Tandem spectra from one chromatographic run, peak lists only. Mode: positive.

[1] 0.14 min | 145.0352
84.9598	40
97.0076	10
99.0440	3
102.9703	7
121.9660	4
122.0192	100

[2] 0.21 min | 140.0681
74.0967	16
80.9452	5
82.0139	19
100.0243	100
116.9656	21
118.0348	34
140.0681	24

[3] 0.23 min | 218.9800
134.9986	4
153.0092	2
162.9936	4
172.9778	3
182.9610	1
190.9884	23
191.9893	3
200.9726	16
201.9738	2
218.9834	100

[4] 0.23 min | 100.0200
58.9537	39
58.9982	99
59.9990	6
77.0085	84
78.0092	5
82.0138	100
83.0144	5
95.0188	17

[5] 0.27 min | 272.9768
94.9295	7
112.8956	18
114.8929	19
136.9400	9
144.1017	6
156.0421	100
176.9350	95
236.9556	5
254.9668	6
272.9772	24

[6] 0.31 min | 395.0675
169.0345	71
171.0500	16
181.0345	24
187.0450	67
189.0242	16
199.0450	27
213.0244	22
231.0348	30
275.0244	100
287.0244	41

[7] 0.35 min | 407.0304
117.0396	25
119.0188	26
145.0345	100
185.0658	61
189.0243	33
195.0501	75
211.0450	29
213.0606	70
239.0399	50
257.0502	38

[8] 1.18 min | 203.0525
61.9819	5
86.9022	7
112.1114	6
129.1384	11
147.0436	79
175.0398	8
203.0526	100

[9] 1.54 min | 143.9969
84.9598	100
85.0286	6
89.0386	5
97.0077	13
102.9701	20
117.0332	4
120.0236	32
120.9808	5
121.9659	5
122.0192	51

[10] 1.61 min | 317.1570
50.9533	3
127.9575	3
136.9208	3
185.0412	4
273.1224	17
317.1569	100

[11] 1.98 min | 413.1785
130.8752	5
136.0617	45
162.0414	22
163.0394	7
177.0551	10
203.0526	67
281.0992	10
413.1779	100

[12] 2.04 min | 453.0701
95.8803	5
117.0330	6
144.9395	8
145.0286	35
163.0389	14
177.0549	100
269.0331	11
316.0529	6
337.7039	6
404.0633	7

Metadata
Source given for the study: C57BL/6N
Acquired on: Q Exactive
Preparation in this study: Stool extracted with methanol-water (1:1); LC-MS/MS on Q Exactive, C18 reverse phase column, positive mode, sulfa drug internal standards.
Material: rodent bedding
Method: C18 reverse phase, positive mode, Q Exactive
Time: post stress
Latitude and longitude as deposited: 42.06 N, 87.67 W
Extract: methanol-water (1:1)
Data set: ONR Primary - Stool
Accession: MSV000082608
